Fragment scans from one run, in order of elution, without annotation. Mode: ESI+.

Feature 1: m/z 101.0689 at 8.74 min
83.0836/7
98.0078/7
101.0709/100

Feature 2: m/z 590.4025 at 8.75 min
81.0306/11
117.0907/11
151.0141/4
228.8190/6
247.8303/4
302.2063/5
310.3114/5
352.7998/8
563.3746/4
587.5482/98
588.4100/8
588.5516/44
588.8887/4
590.4015/100

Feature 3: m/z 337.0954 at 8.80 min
130.1231/54
153.0668/49
170.0269/59
170.0791/100
174.1314/51
176.0207/73
197.1027/81
224.9766/49
287.1598/70
290.2175/51
321.1699/51
335.1083/62
335.1841/70
335.2676/54

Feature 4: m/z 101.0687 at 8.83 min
76.9322/7
83.0860/5
98.0074/19
101.0703/100

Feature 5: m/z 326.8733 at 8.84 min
90.9755/100
116.9686/7
137.9644/6
158.9622/26
184.8884/10
190.0206/6
190.9036/13
210.8866/6
215.8872/7
240.9949/13
245.8811/9
279.8933/7
282.8219/6
286.8075/7

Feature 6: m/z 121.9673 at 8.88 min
82.0637/16
120.0095/13
121.9658/100

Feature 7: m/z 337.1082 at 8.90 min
115.0744/5
132.9983/4
169.0354/11
183.8414/8
197.1902/12
208.9103/5
237.1883/5
251.1341/5
252.8868/7
270.9779/5
303.0831/5
319.2299/8
335.1782/5
337.1059/100

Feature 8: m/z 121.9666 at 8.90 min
103.9530/29
121.9632/100

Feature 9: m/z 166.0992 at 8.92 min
107.0563/5
124.0854/100
125.0678/9
125.0887/10
125.9158/3
126.0667/5
148.0870/7
149.0836/7
166.0954/90

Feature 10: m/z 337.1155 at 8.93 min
82.9468/57
99.0412/47
152.0077/100
168.9913/41
169.0337/41
188.9115/35
237.1562/41
240.2313/39
276.0992/39
278.1093/39
278.1392/41
309.2727/49
333.9785/39
335.2091/84

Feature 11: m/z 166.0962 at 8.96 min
83.0591/6
84.0434/7
107.0598/15
119.9648/4
122.0709/3
123.0542/5
124.0857/95
125.0839/9
125.1064/4
148.0873/10
166.0957/100

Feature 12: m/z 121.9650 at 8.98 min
121.0737/6
121.9662/100
122.0698/27
122.0969/29

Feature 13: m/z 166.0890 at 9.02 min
80.9453/5
121.9686/3
124.0857/100
125.0681/7
125.0842/18
126.0782/4
148.0359/4
148.0837/10

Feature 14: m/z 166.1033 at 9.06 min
82.0253/4
83.0585/11
84.0433/11
107.0611/5
115.9600/4
124.0865/100
125.0688/21
126.0731/4
148.0883/12
149.0709/6
151.0128/9
152.0076/5

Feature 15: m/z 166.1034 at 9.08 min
84.0407/4
106.0647/5
109.0492/5
123.0907/7
124.0866/100
125.0809/15
126.0854/5
148.0618/6
148.0852/5

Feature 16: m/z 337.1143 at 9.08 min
152.0081/29
168.0682/45
169.0325/100
170.0331/29
193.0796/38
203.1101/26
207.0401/36
253.1124/27
277.2167/26
314.0192/52

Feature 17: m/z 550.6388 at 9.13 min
90.9745/26
184.8842/16
200.1318/11
216.9239/30
243.9440/13
296.1611/12
296.2595/15
298.3484/100
299.3514/32
344.7706/14
345.1635/13
446.7136/12
547.3812/34
548.1639/11

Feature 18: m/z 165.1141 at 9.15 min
83.0588/6
84.0435/10
107.0555/8
118.9636/5
119.9702/5
120.0789/7
122.0703/9
124.0399/7
124.0857/100
125.0746/22
148.0871/9
149.1071/9
165.1146/69

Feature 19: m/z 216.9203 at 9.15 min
80.9462/100
137.0949/23
142.0660/39
173.1199/27
174.9812/23
176.0825/57
188.1230/24
199.8484/20
215.0887/41

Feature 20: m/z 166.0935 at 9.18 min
83.0592/12
107.0612/6
123.0930/6
124.0858/89
125.0852/15
126.0675/5
137.1065/6
138.0644/6
148.0842/6
149.0644/5
149.0846/11
150.0632/5
166.0961/100

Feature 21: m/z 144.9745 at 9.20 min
87.0178/2
92.9479/1
105.9510/1
121.9367/3
121.9652/100
121.9979/2
122.9671/3
123.9643/3
131.9603/11

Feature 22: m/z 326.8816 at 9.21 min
90.9764/100
124.0862/6
126.9665/5
144.9297/8
158.9423/5
158.9635/36
190.9008/8
238.8707/6
241.1003/5
272.1116/7
279.9065/8
281.8994/5
284.1250/6
286.8723/5

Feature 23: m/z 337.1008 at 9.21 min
80.9352/5
82.9471/4
83.0898/8
103.0466/6
107.9663/5
169.0343/3
177.0978/7
185.0859/6
190.9037/6
191.0279/4
198.9770/4
207.1024/4
335.0095/3
337.1014/100

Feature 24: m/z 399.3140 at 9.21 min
104.9959/21
111.1146/31
115.9640/24
147.0171/38
148.0088/24
173.0145/21
182.8957/23
184.8851/51
190.9009/100
230.9900/22
258.1429/25
329.1359/21
351.8959/21
352.8062/48

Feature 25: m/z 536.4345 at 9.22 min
226.9529/15
264.2704/18
281.2272/13
282.2784/19
284.8197/13
299.3004/24
338.3135/14
346.2602/15
371.0197/14
371.1587/15
444.3793/52
445.3765/21
533.3687/21
536.4425/100

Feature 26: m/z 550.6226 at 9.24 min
173.0122/1
190.8992/2
191.8979/1
216.9244/2
245.0017/1
298.3469/9
299.3552/2
332.0997/1
355.2858/1
368.8044/1
371.2495/1
506.9933/2
525.2695/2
550.6280/100

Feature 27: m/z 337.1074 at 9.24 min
80.9483/5
135.0010/3
135.1088/5
167.9237/9
169.0315/15
195.1927/4
221.1144/3
233.0774/3
271.1199/4
277.1406/8
278.0313/3
299.1245/4
313.8681/4
337.1037/100

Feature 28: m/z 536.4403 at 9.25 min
119.0831/16
168.0420/16
175.1520/14
187.1449/14
209.1344/14
237.1549/16
282.2784/17
299.3063/22
311.2829/14
352.7999/14
444.3740/84
445.3772/43
533.3682/18
536.4419/100

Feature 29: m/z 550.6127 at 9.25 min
87.0443/27
90.9753/14
99.0778/12
216.8980/14
216.9173/16
226.9510/17
253.9506/15
268.2899/14
281.2260/18
282.2746/14
298.3460/100
299.3575/15
320.8610/15
465.8622/14

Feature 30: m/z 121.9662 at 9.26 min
80.9317/7
83.0615/8
98.0066/12
98.9359/11
121.9649/100

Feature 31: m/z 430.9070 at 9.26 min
90.9767/26
158.9601/16
169.0298/7
184.8844/11
190.0167/14
192.8993/8
216.9230/7
226.9503/100
252.8793/17
347.1677/9
428.1720/7
428.2335/10
428.3018/19
429.2906/47

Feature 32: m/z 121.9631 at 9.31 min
103.9533/7
105.0678/6
121.9656/100

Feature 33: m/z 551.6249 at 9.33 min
190.9024/3
216.9233/8
218.9198/10
282.2736/3
298.3480/25
299.3558/5
312.9965/3
313.8635/3
345.2619/3
448.9450/3
524.4772/3
530.3538/4
546.9800/3
551.6303/100

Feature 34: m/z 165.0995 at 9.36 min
82.0631/6
83.9611/10
84.0410/5
84.0778/7
122.0375/7
124.0852/100
125.0587/7
125.0810/14
148.0895/6
149.0876/7

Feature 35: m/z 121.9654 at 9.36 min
95.0619/8
121.9646/100

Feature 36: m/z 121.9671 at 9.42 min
103.9529/9
121.9654/100

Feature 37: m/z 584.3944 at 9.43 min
118.9728/21
158.9660/32
177.1055/40
234.0436/27
248.8612/66
250.8579/25
336.9250/23
342.2150/21
479.3239/23
515.2757/28
570.0533/21
582.3678/93
582.8739/83
584.3928/100

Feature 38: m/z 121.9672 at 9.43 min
83.0601/8
121.9656/100

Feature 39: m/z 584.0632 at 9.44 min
102.1039/12
216.9238/14
248.8518/22
263.9600/23
290.2110/13
350.8647/13
353.8126/13
376.9431/17
415.1901/16
538.9977/14
580.7189/15
581.2552/14
582.3669/40
584.0577/100

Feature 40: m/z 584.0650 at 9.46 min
80.9469/11
81.0334/9
90.9761/13
99.0816/8
107.9643/5
158.9673/6
184.8884/6
235.1639/6
248.8556/8
310.8385/6
536.8619/6
581.3437/6
582.3654/34
584.0643/100

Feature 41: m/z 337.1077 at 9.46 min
90.9750/3
109.0049/4
132.9846/3
169.0343/12
194.0842/4
203.1021/3
212.1957/3
222.9112/3
268.9370/6
296.9897/4
337.1042/100

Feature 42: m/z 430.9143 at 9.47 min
90.9752/32
158.9690/17
184.8848/10
216.9258/10
223.9493/10
226.9510/100
257.9772/10
283.1128/8
294.9238/14
428.3040/14
429.0255/8
429.2482/14
429.2915/28
429.3205/33

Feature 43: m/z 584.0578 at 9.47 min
80.9466/9
99.0860/7
148.0486/9
200.9495/8
226.9496/11
248.8633/8
280.1987/8
308.9474/10
332.9460/7
361.0662/8
426.8065/8
514.4826/7
582.3672/28
584.0598/100

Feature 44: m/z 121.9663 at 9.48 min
121.9672/100
122.0626/32
122.0931/75
122.3590/13
122.3887/14

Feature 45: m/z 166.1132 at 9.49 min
81.0440/10
83.0617/6
84.0421/6
107.0078/6
124.0858/100
125.0732/23
148.0868/5
150.0662/15
151.0141/5

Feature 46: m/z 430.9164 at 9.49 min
90.9745/13
168.0364/7
179.1007/7
190.0138/7
226.9059/8
226.9506/100
228.8792/8
255.0286/9
262.0090/7
295.8999/8
302.9786/10
428.3072/9
429.2782/28
429.3115/10

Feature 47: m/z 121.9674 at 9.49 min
83.0577/8
95.0579/7
121.9639/100

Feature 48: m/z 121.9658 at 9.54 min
121.9647/100
122.0589/8
122.0965/21

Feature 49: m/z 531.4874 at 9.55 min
80.9473/5
90.9756/21
158.9631/16
226.9531/100
283.2342/5
284.8163/6
294.9360/8
362.9257/4
444.3860/7
460.9942/4
529.3241/6
529.4712/4
529.9807/4
531.4872/80

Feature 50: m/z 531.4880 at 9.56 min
90.9756/6
158.9623/7
190.0174/2
226.9501/32
240.9655/1
307.2452/1
362.9004/2
397.1516/1
420.7890/2
446.2593/2
465.1380/1
475.1090/2
529.9800/2
531.4862/100

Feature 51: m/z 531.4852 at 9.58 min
90.9774/4
135.1325/1
148.0178/2
158.9613/4
175.1469/2
191.0152/1
226.8199/1
226.9534/26
227.9571/1
294.9382/1
326.8023/1
460.9679/1
529.3819/1
531.4866/100

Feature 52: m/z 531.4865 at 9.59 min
80.9449/2
90.9765/6
158.9653/14
200.9487/2
226.9516/47
227.9685/2
263.9614/2
352.8033/3
362.9258/3
436.9378/2
495.0065/2
529.1876/2
529.3403/2
531.4852/100

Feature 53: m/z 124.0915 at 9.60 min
82.0647/27
83.0612/100

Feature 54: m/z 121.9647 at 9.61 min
110.5190/3
121.9651/100

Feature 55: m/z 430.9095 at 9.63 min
90.9752/27
158.9615/38
205.0598/5
208.9107/6
226.9502/100
227.0258/7
230.9859/5
294.9296/5
302.8390/5
314.9677/6
315.8757/5
319.9012/5
388.1321/5
429.2764/20

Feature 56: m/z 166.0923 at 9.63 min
82.9453/4
84.0448/4
108.0652/4
124.0858/100
125.0714/10
125.0893/5
126.0774/3
137.0978/4
146.9681/6
148.0847/9
149.0854/8
151.0056/3

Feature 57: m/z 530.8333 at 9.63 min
90.9763/15
104.9963/8
158.9645/51
200.9497/11
226.9509/100
227.9721/9
228.9542/11
258.8869/9
263.9626/8
284.8151/8
326.8753/8
362.9206/16
374.9945/8
510.1420/8

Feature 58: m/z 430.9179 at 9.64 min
90.9757/23
137.8224/7
158.9634/24
160.9606/7
190.0143/6
208.9935/5
226.9545/100
230.9889/6
307.9488/6
428.2722/6
428.3050/18
429.1057/11
429.2214/6
429.2948/16

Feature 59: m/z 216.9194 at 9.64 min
80.9475/100
82.9454/23
90.9749/23
96.0598/8
135.1053/7
150.9292/6
157.1444/9
168.9420/7
175.1102/8
200.0636/10
215.0947/12

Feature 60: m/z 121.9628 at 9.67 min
81.0653/9
121.9637/100

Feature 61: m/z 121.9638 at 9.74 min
82.0650/6
95.0592/5
109.0503/8
121.9661/100

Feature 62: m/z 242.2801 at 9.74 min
85.0969/100
87.9737/30
148.0803/51
179.1414/43
203.1030/45
207.1101/36
221.0043/34

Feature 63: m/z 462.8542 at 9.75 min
80.9473/13
90.9755/87
92.9755/10
158.9651/75
223.9662/9
226.9500/100
228.9477/12
237.1226/9
260.9633/10
294.1524/9
294.9350/9
346.8954/9
346.9647/12
397.0586/10

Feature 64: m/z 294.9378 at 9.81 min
90.9759/100
91.9713/6
108.9823/5
140.9251/9
158.9646/60
164.1074/5
169.0473/5
180.9682/5
195.1399/7
226.8802/5
226.9524/50
227.0914/5
237.0782/15
237.1498/6

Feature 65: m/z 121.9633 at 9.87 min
100.9449/10
113.0705/7
121.9655/100

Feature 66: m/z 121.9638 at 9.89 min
120.9865/9
121.0647/7
121.0819/15
121.9649/100
122.0651/19
122.0958/46

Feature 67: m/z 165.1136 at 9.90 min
82.0633/4
83.0627/5
107.0596/7
118.9668/7
119.9789/6
122.0688/5
124.0852/100
125.0917/7
135.9650/4
141.0658/7
147.0882/6
148.0856/10
148.1639/4
165.1117/50

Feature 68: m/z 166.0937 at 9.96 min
80.9473/4
84.0448/15
84.0607/4
96.9203/6
123.0910/4
124.0871/100
125.0632/8
125.0817/9
132.0673/5
147.0901/5
148.0871/12
151.0102/5

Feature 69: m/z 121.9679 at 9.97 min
120.9889/8
121.0738/6
121.9444/6
121.9650/100
122.0684/6
122.0975/11

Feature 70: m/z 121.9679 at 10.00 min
83.0598/28
107.0765/20
121.9657/100

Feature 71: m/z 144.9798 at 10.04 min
90.9332/1
121.9095/1
121.9650/100
122.0326/2
122.9719/1
123.9628/4
131.9607/15
144.9810/32

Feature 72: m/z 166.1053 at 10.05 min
83.0646/11
84.0444/8
84.0646/6
98.0807/4
107.0587/5
124.0863/100
125.0698/19
125.0872/16
139.0964/8
146.0408/6
149.0879/6
150.0644/6

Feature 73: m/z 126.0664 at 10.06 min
84.0417/15
84.0671/18
124.0827/23
126.0653/100

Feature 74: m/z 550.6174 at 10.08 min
83.0818/11
208.9597/13
226.9500/13
243.2880/14
250.8719/11
284.2581/13
298.3490/100
299.3481/24
333.7614/14
340.9492/10
458.8950/10
491.4357/13
547.4088/12
547.8327/11

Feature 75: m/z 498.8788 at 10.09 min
90.9756/12
139.0740/11
158.9442/11
158.9635/19
159.9695/9
204.9812/10
226.9492/100
252.8877/18
294.9165/17
320.8172/9
351.1656/10
362.9207/32
477.0062/9
496.3268/18

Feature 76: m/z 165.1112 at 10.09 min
84.0411/12
107.0609/11
122.0912/9
124.0852/100
125.0758/17
141.0684/5
147.0874/6
148.0873/13
149.0851/8
165.1113/39

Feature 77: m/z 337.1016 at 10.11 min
121.0642/2
132.9855/3
135.0020/3
169.0352/2
193.0864/2
199.9915/3
201.0338/2
203.1250/3
219.0536/4
235.9512/2
267.2645/2
299.1155/2
335.1762/5
337.1041/100

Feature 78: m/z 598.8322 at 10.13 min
90.9765/18
158.9641/41
195.9702/11
226.9523/100
230.0300/9
235.9587/18
295.9005/9
362.9241/57
368.9352/12
368.9627/15
465.0132/10
504.9274/26
559.3882/9
596.5698/10

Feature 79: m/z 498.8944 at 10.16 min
90.9761/46
147.0033/11
158.9636/38
226.9519/100
243.0499/7
261.1876/7
362.9241/29
363.0073/7
373.9783/11
430.9095/11
459.9134/8
470.3751/7
495.8092/7
497.2456/7

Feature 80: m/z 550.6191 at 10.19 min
87.0449/8
243.9421/12
296.3311/11
298.3082/7
298.3458/100
299.3527/14
332.9984/7
398.1668/7
420.8157/9
433.9570/8
489.2506/8
509.3065/9
547.3973/7
548.4045/8

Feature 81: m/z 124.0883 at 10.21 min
83.0616/2
124.0862/100

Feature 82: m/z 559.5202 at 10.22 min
90.9764/52
155.1039/15
168.0419/12
226.9501/74
272.9760/11
286.1480/12
295.8974/14
354.9825/15
357.1961/12
391.2787/11
392.9918/11
422.9530/11
516.3288/13
559.5143/100

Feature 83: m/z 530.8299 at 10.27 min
88.0717/5
90.9754/20
96.9231/6
132.9890/10
158.9636/23
195.9716/7
226.9530/100
227.9639/6
263.9668/7
280.9942/6
362.9812/8
366.9981/6
368.9442/7
507.3527/6

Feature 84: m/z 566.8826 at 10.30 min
90.9752/23
158.9655/17
170.0339/8
226.9528/100
294.9402/24
310.9680/7
312.3248/11
315.1891/7
362.9247/54
401.0078/7
430.9121/31
434.9528/7
498.4006/7
563.3745/9

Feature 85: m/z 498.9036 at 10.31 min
90.9735/26
123.0416/6
158.9613/20
184.8893/11
197.0956/5
226.8715/5
226.9509/100
227.9490/8
293.1421/6
294.9355/8
362.9418/7
367.1704/5
369.0095/6
496.3105/7

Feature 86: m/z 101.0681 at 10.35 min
83.0839/5
101.0693/100

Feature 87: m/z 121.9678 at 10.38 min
79.0528/6
121.9652/100

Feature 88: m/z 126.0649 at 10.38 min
84.0436/32
84.0567/36
84.0790/58
116.9703/41
124.0811/58
126.0655/100

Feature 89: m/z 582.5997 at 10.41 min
158.9675/24
195.9692/27
226.9519/22
263.9588/30
281.2835/22
282.2787/100
299.3080/13
303.9539/14
317.9207/13
331.9425/21
399.9303/16
537.5471/49
579.3746/12
579.6599/22

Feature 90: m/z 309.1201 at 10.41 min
90.9755/100
106.9492/32
149.0134/38
174.9365/35
175.0011/34
181.1443/62
190.0208/37
240.9683/62
241.0989/40
270.2474/40
307.1388/34

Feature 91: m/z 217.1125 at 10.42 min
80.9453/100
82.9461/37
90.9553/26
90.9752/50
148.0893/30
166.9417/19

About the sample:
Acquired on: impact
Method: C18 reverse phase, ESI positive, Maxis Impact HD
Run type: blank
Title: Malawi Legume Study
Tags: Stool, metabolomics
Repository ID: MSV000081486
